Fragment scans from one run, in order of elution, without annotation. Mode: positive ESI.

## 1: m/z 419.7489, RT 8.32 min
m/z=124.999 | I=34
m/z=140.983 | I=16
m/z=143.001 | I=18
m/z=161.011 | I=16
m/z=163.015 | I=49
m/z=164.018 | I=17
m/z=165.019 | I=13
m/z=169.015 | I=19
m/z=173.024 | I=11
m/z=174.990 | I=21
m/z=181.023 | I=17
m/z=184.073 | I=100
m/z=185.012 | I=16
m/z=186.999 | I=12
m/z=189.006 | I=45
m/z=191.000 | I=15
m/z=192.996 | I=14
m/z=199.026 | I=12
m/z=201.019 | I=12
m/z=203.014 | I=11
m/z=225.038 | I=22
m/z=229.036 | I=14
m/z=258.009 | I=18
m/z=334.167 | I=13
m/z=335.171 | I=37
m/z=337.156 | I=14
m/z=339.160 | I=11
m/z=352.176 | I=14

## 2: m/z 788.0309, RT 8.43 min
m/z=124.999 | I=2
m/z=184.072 | I=100
m/z=185.076 | I=16
m/z=186.078 | I=9
m/z=478.328 | I=10
m/z=479.329 | I=3
m/z=496.235 | I=2
m/z=502.328 | I=16
m/z=503.332 | I=5
m/z=575.503 | I=3
m/z=784.577 | I=4
m/z=785.583 | I=3

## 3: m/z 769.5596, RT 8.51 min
m/z=146.981 | I=10
m/z=184.073 | I=100
m/z=185.076 | I=6
m/z=575.500 | I=4
m/z=597.486 | I=13
m/z=598.486 | I=4
m/z=625.511 | I=6
m/z=626.510 | I=3
m/z=721.476 | I=7
m/z=722.484 | I=3
m/z=758.571 | I=8
m/z=759.581 | I=3

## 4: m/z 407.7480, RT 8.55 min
m/z=86.097 | I=22
m/z=125.000 | I=55
m/z=131.004 | I=18
m/z=140.986 | I=19
m/z=142.980 | I=26
m/z=143.003 | I=14
m/z=151.009 | I=22
m/z=157.013 | I=19
m/z=158.994 | I=18
m/z=163.013 | I=94
m/z=167.001 | I=18
m/z=170.996 | I=20
m/z=171.030 | I=14
m/z=174.987 | I=33
m/z=181.027 | I=31
m/z=183.032 | I=30
m/z=184.070 | I=100
m/z=185.009 | I=23
m/z=189.005 | I=65
m/z=191.002 | I=34
m/z=199.026 | I=19
m/z=201.008 | I=14
m/z=203.020 | I=21
m/z=225.043 | I=18
m/z=334.170 | I=41
m/z=335.158 | I=18
m/z=337.168 | I=19
m/z=337.201 | I=13

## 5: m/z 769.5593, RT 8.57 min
m/z=86.099 | I=2
m/z=124.998 | I=2
m/z=146.981 | I=10
m/z=184.073 | I=100
m/z=185.075 | I=6
m/z=575.498 | I=4
m/z=597.483 | I=11
m/z=598.485 | I=6
m/z=625.516 | I=7
m/z=721.475 | I=9
m/z=722.483 | I=4
m/z=758.568 | I=7
m/z=759.583 | I=4

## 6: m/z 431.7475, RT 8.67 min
m/z=86.093 | I=11
m/z=124.998 | I=46
m/z=140.985 | I=32
m/z=153.990 | I=15
m/z=155.000 | I=12
m/z=163.014 | I=85
m/z=167.003 | I=12
m/z=168.991 | I=16
m/z=170.993 | I=15
m/z=174.991 | I=15
m/z=177.023 | I=11
m/z=181.024 | I=33
m/z=184.073 | I=100
m/z=185.011 | I=11
m/z=186.984 | I=12
m/z=189.006 | I=28
m/z=191.003 | I=23
m/z=197.009 | I=10
m/z=203.011 | I=11
m/z=203.037 | I=11
m/z=205.018 | I=22
m/z=209.008 | I=28
m/z=211.022 | I=11
m/z=215.019 | I=12
m/z=219.001 | I=10
m/z=382.165 | I=14
m/z=419.254 | I=45
m/z=420.260 | I=12

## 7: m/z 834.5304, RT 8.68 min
m/z=86.097 | I=4
m/z=146.981 | I=4
m/z=184.072 | I=100
m/z=185.076 | I=6
m/z=363.988 | I=7
m/z=419.252 | I=4
m/z=478.328 | I=54
m/z=479.331 | I=20
m/z=480.334 | I=4
m/z=491.254 | I=4
m/z=496.233 | I=10
m/z=514.241 | I=7
m/z=550.329 | I=77
m/z=551.331 | I=20
m/z=552.334 | I=7
m/z=568.238 | I=4
m/z=575.507 | I=7
m/z=623.505 | I=17
m/z=624.502 | I=11
m/z=625.513 | I=4
m/z=646.491 | I=4
m/z=647.486 | I=7
m/z=648.505 | I=6
m/z=771.490 | I=9
m/z=772.482 | I=6
m/z=831.566 | I=8
m/z=832.582 | I=4
m/z=834.525 | I=4

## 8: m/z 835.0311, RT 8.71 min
m/z=86.096 | I=3
m/z=124.999 | I=4
m/z=146.983 | I=3
m/z=184.072 | I=100
m/z=185.076 | I=3
m/z=363.983 | I=8
m/z=365.984 | I=4
m/z=419.253 | I=8
m/z=478.328 | I=65
m/z=479.331 | I=19
m/z=480.330 | I=4
m/z=491.257 | I=3
m/z=496.234 | I=10
m/z=497.237 | I=3
m/z=498.227 | I=4
m/z=514.246 | I=6
m/z=550.329 | I=80
m/z=551.333 | I=29
m/z=552.342 | I=5
m/z=568.232 | I=10
m/z=575.504 | I=4
m/z=623.506 | I=16
m/z=624.502 | I=7
m/z=647.500 | I=4
m/z=655.490 | I=3
m/z=806.575 | I=3
m/z=832.583 | I=4
m/z=835.030 | I=2

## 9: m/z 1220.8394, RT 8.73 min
m/z=146.981 | I=5
m/z=184.072 | I=100
m/z=185.078 | I=6
m/z=198.088 | I=4
m/z=623.502 | I=4
m/z=645.482 | I=16
m/z=646.492 | I=5
m/z=769.479 | I=14
m/z=770.482 | I=9
m/z=771.479 | I=3
m/z=806.567 | I=34
m/z=807.572 | I=17
m/z=808.572 | I=5
m/z=820.582 | I=3
m/z=828.552 | I=51
m/z=829.556 | I=20
m/z=830.557 | I=6

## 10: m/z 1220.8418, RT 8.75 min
m/z=146.983 | I=6
m/z=184.072 | I=100
m/z=185.077 | I=4
m/z=623.499 | I=4
m/z=645.484 | I=19
m/z=646.482 | I=9
m/z=747.491 | I=2
m/z=769.478 | I=18
m/z=770.478 | I=9
m/z=771.480 | I=4
m/z=806.568 | I=47
m/z=807.574 | I=20
m/z=808.569 | I=9
m/z=828.551 | I=64
m/z=829.555 | I=31
m/z=830.558 | I=6

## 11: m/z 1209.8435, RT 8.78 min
m/z=86.097 | I=3
m/z=146.982 | I=3
m/z=184.072 | I=100
m/z=185.080 | I=4
m/z=198.086 | I=4
m/z=478.331 | I=5
m/z=550.329 | I=2
m/z=623.497 | I=4
m/z=624.503 | I=4
m/z=645.486 | I=9
m/z=646.490 | I=5
m/z=747.496 | I=5
m/z=748.495 | I=3
m/z=769.477 | I=12
m/z=770.486 | I=9
m/z=780.546 | I=4
m/z=781.572 | I=3
m/z=784.587 | I=8
m/z=785.590 | I=4
m/z=786.579 | I=3
m/z=798.589 | I=2
m/z=806.568 | I=38
m/z=807.570 | I=24
m/z=808.571 | I=7
m/z=828.552 | I=39
m/z=829.560 | I=17
m/z=830.556 | I=8

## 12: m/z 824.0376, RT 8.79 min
m/z=86.097 | I=2
m/z=124.997 | I=2
m/z=146.982 | I=15
m/z=163.012 | I=2
m/z=164.991 | I=2
m/z=184.072 | I=100
m/z=185.076 | I=6
m/z=363.984 | I=3
m/z=443.258 | I=2
m/z=478.329 | I=16
m/z=479.331 | I=4
m/z=496.240 | I=2
m/z=498.237 | I=2
m/z=502.330 | I=15
m/z=503.335 | I=4
m/z=504.341 | I=8
m/z=505.353 | I=2
m/z=513.232 | I=2
m/z=514.246 | I=3
m/z=522.247 | I=3
m/z=550.327 | I=17
m/z=551.331 | I=7
m/z=601.521 | I=4
m/z=623.505 | I=17
m/z=645.486 | I=70
m/z=769.476 | I=28

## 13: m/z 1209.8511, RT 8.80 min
m/z=146.982 | I=7
m/z=184.072 | I=100
m/z=185.074 | I=4
m/z=478.320 | I=3
m/z=502.326 | I=2
m/z=550.324 | I=3
m/z=623.502 | I=7
m/z=624.502 | I=3
m/z=645.486 | I=9
m/z=646.484 | I=5
m/z=747.488 | I=4
m/z=748.493 | I=3
m/z=769.476 | I=14
m/z=770.473 | I=7
m/z=784.585 | I=8
m/z=785.593 | I=3
m/z=806.571 | I=29
m/z=807.576 | I=17
m/z=808.581 | I=5
m/z=809.578 | I=2
m/z=828.549 | I=31
m/z=829.556 | I=15
m/z=830.556 | I=4

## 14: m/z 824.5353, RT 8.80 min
m/z=146.981 | I=18
m/z=163.013 | I=2
m/z=164.993 | I=3
m/z=184.072 | I=100
m/z=185.077 | I=4
m/z=363.988 | I=2
m/z=441.235 | I=3
m/z=445.266 | I=2
m/z=478.329 | I=11
m/z=479.332 | I=3
m/z=502.327 | I=15
m/z=503.333 | I=6
m/z=504.344 | I=10
m/z=505.353 | I=5
m/z=513.240 | I=5
m/z=522.252 | I=3
m/z=550.329 | I=12
m/z=551.327 | I=4
m/z=601.514 | I=5
m/z=602.521 | I=3
m/z=623.505 | I=23
m/z=643.471 | I=3
m/z=645.485 | I=80
m/z=645.567 | I=2
m/z=646.485 | I=9
m/z=769.478 | I=54
m/z=770.493 | I=2
m/z=822.590 | I=3

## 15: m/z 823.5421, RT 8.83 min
m/z=125.003 | I=2
m/z=146.981 | I=4
m/z=162.951 | I=3
m/z=184.072 | I=100
m/z=185.076 | I=7
m/z=478.330 | I=7
m/z=502.328 | I=11
m/z=503.336 | I=3
m/z=504.345 | I=7
m/z=550.329 | I=8
m/z=551.337 | I=3
m/z=623.501 | I=7
m/z=643.467 | I=5
m/z=645.483 | I=13
m/z=767.465 | I=4
m/z=769.480 | I=11
m/z=820.590 | I=3

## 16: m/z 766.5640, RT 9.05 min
m/z=95.086 | I=2
m/z=135.115 | I=2
m/z=184.073 | I=100
m/z=185.076 | I=6
m/z=203.179 | I=5
m/z=265.251 | I=4
m/z=330.278 | I=3
m/z=339.289 | I=14
m/z=340.292 | I=4
m/z=341.305 | I=7
m/z=625.520 | I=31
m/z=626.521 | I=16
m/z=627.533 | I=18
m/z=628.535 | I=6
m/z=766.573 | I=6

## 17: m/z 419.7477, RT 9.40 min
m/z=86.095 | I=18
m/z=98.983 | I=17
m/z=116.983 | I=20
m/z=131.000 | I=19
m/z=140.984 | I=20
m/z=142.979 | I=32
m/z=157.020 | I=15
m/z=163.016 | I=69
m/z=164.018 | I=15
m/z=167.002 | I=16
m/z=168.006 | I=14
m/z=168.990 | I=19
m/z=169.018 | I=23
m/z=176.986 | I=14
m/z=177.020 | I=16
m/z=181.018 | I=33
m/z=184.072 | I=100
m/z=185.010 | I=21
m/z=185.074 | I=18
m/z=187.000 | I=15
m/z=189.007 | I=21
m/z=193.013 | I=15
m/z=203.036 | I=14
m/z=209.010 | I=26
m/z=211.026 | I=29
m/z=223.024 | I=35
m/z=256.019 | I=16
m/z=321.138 | I=14

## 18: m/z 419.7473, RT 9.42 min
m/z=125.000 | I=18
m/z=140.985 | I=20
m/z=142.980 | I=31
m/z=156.992 | I=14
m/z=157.017 | I=10
m/z=163.014 | I=74
m/z=167.003 | I=19
m/z=174.988 | I=26
m/z=177.019 | I=30
m/z=179.014 | I=13
m/z=181.022 | I=14
m/z=184.071 | I=100
m/z=185.009 | I=14
m/z=189.005 | I=17
m/z=190.999 | I=20
m/z=191.037 | I=13
m/z=192.009 | I=11
m/z=193.020 | I=12
m/z=201.013 | I=10
m/z=203.020 | I=12
m/z=205.026 | I=15
m/z=211.025 | I=15
m/z=213.021 | I=17
m/z=223.029 | I=16
m/z=227.014 | I=11
m/z=229.037 | I=9
m/z=240.098 | I=11
m/z=313.271 | I=10

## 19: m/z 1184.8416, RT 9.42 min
m/z=146.980 | I=5
m/z=184.073 | I=100
m/z=185.077 | I=7
m/z=313.273 | I=2
m/z=599.504 | I=2
m/z=600.502 | I=2
m/z=621.488 | I=17
m/z=622.493 | I=8
m/z=745.478 | I=19
m/z=746.478 | I=9
m/z=747.483 | I=3
m/z=782.569 | I=32
m/z=783.571 | I=17
m/z=784.578 | I=4
m/z=804.552 | I=48
m/z=805.556 | I=22
m/z=806.557 | I=10
m/z=807.568 | I=3

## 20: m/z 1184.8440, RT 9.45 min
m/z=146.982 | I=5
m/z=184.073 | I=100
m/z=185.076 | I=6
m/z=198.088 | I=2
m/z=621.484 | I=14
m/z=622.490 | I=6
m/z=745.480 | I=19
m/z=746.478 | I=9
m/z=747.483 | I=2
m/z=782.571 | I=29
m/z=783.572 | I=17
m/z=784.579 | I=6
m/z=804.552 | I=49
m/z=805.559 | I=23
m/z=806.561 | I=7

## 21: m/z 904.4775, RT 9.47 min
m/z=104.107 | I=10
m/z=184.072 | I=18
m/z=230.917 | I=4
m/z=265.986 | I=3
m/z=268.000 | I=4
m/z=283.022 | I=5
m/z=283.996 | I=5
m/z=289.989 | I=8
m/z=303.986 | I=7
m/z=304.950 | I=4
m/z=305.979 | I=100
m/z=306.981 | I=21
m/z=307.980 | I=6
m/z=309.004 | I=3
m/z=323.993 | I=3
m/z=337.270 | I=3
m/z=599.508 | I=4
m/z=602.253 | I=12
m/z=603.263 | I=5
m/z=619.482 | I=6
m/z=745.474 | I=4
m/z=759.467 | I=5
m/z=782.570 | I=6
m/z=802.536 | I=4
m/z=803.523 | I=3
m/z=886.473 | I=4
m/z=902.476 | I=3
m/z=904.481 | I=37

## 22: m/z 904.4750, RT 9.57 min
m/z=104.110 | I=6
m/z=104.137 | I=3
m/z=146.979 | I=5
m/z=184.073 | I=17
m/z=230.910 | I=3
m/z=266.991 | I=3
m/z=268.008 | I=6
m/z=283.998 | I=5
m/z=289.983 | I=8
m/z=291.977 | I=4
m/z=303.992 | I=5
m/z=305.979 | I=100
m/z=306.983 | I=15
m/z=308.000 | I=5
m/z=322.028 | I=3
m/z=505.153 | I=3
m/z=524.174 | I=3
m/z=526.263 | I=3
m/z=559.169 | I=2
m/z=564.255 | I=3
m/z=599.516 | I=3
m/z=600.496 | I=3
m/z=602.241 | I=9
m/z=625.524 | I=3
m/z=649.247 | I=3
m/z=760.442 | I=4
m/z=802.539 | I=6
m/z=904.474 | I=48

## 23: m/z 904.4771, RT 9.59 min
m/z=86.097 | I=3
m/z=104.105 | I=4
m/z=184.072 | I=22
m/z=281.974 | I=2
m/z=283.018 | I=4
m/z=284.001 | I=6
m/z=289.985 | I=3
m/z=303.983 | I=6
m/z=305.980 | I=100
m/z=306.981 | I=19
m/z=307.992 | I=4
m/z=324.036 | I=2
m/z=459.121 | I=2
m/z=467.263 | I=2
m/z=506.229 | I=2
m/z=527.183 | I=3
m/z=563.260 | I=3
m/z=575.108 | I=2
m/z=602.251 | I=7
m/z=602.508 | I=2
m/z=603.257 | I=3
m/z=619.462 | I=3
m/z=621.487 | I=2
m/z=625.525 | I=4
m/z=782.572 | I=3
m/z=802.534 | I=4
m/z=819.542 | I=2
m/z=904.472 | I=32

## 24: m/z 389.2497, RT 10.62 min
m/z=91.056 | I=6
m/z=132.086 | I=7
m/z=142.997 | I=6
m/z=149.030 | I=5
m/z=188.057 | I=5
m/z=202.095 | I=5
m/z=216.040 | I=5
m/z=225.040 | I=7
m/z=241.132 | I=5
m/z=361.188 | I=5
m/z=387.199 | I=9
m/z=387.237 | I=24
m/z=387.270 | I=38
m/z=389.250 | I=100

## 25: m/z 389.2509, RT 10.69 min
m/z=224.049 | I=5
m/z=234.210 | I=5
m/z=251.148 | I=5
m/z=279.161 | I=5
m/z=341.190 | I=5
m/z=387.231 | I=36
m/z=387.267 | I=29
m/z=389.249 | I=100

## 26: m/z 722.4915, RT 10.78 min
m/z=124.041 | I=6
m/z=165.044 | I=6
m/z=187.151 | I=5
m/z=196.865 | I=7
m/z=383.047 | I=5
m/z=383.137 | I=5
m/z=439.155 | I=5
m/z=439.201 | I=35
m/z=441.348 | I=6
m/z=491.009 | I=6
m/z=495.263 | I=85
m/z=496.273 | I=25
m/z=542.498 | I=12
m/z=543.497 | I=8
m/z=551.331 | I=100
m/z=552.337 | I=23
m/z=553.330 | I=7
m/z=557.110 | I=5
m/z=607.391 | I=93
m/z=607.465 | I=5
m/z=608.393 | I=15
m/z=609.416 | I=8
m/z=663.455 | I=50
m/z=663.539 | I=5
m/z=664.467 | I=21
m/z=666.479 | I=18
m/z=685.430 | I=13

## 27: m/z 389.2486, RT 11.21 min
m/z=169.041 | I=5
m/z=207.032 | I=5
m/z=220.986 | I=7
m/z=225.044 | I=5
m/z=299.064 | I=9
m/z=329.111 | I=9
m/z=387.127 | I=5
m/z=387.235 | I=29
m/z=387.266 | I=15
m/z=389.252 | I=100

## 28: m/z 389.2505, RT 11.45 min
m/z=225.033 | I=6
m/z=227.049 | I=6
m/z=373.183 | I=5
m/z=387.232 | I=12
m/z=387.274 | I=16
m/z=389.248 | I=100

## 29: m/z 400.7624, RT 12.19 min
m/z=86.099 | I=3
m/z=104.106 | I=2
m/z=124.999 | I=10
m/z=184.072 | I=100
m/z=185.076 | I=7
m/z=214.937 | I=3
m/z=220.024 | I=2
m/z=222.041 | I=3
m/z=234.042 | I=2
m/z=236.056 | I=2
m/z=256.001 | I=11
m/z=258.001 | I=6
m/z=259.998 | I=3
m/z=264.267 | I=7
m/z=272.991 | I=2
m/z=274.001 | I=4

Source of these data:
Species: Mus musculus
MS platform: impact
Health: colorectal cancer
Material: caecum tissue
Extract: methanol-water (1:1)
Method: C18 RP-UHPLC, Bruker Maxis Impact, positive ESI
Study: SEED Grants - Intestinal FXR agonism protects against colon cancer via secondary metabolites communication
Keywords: SEED Grants, Mouse, GNPS, Metabolomics
Repository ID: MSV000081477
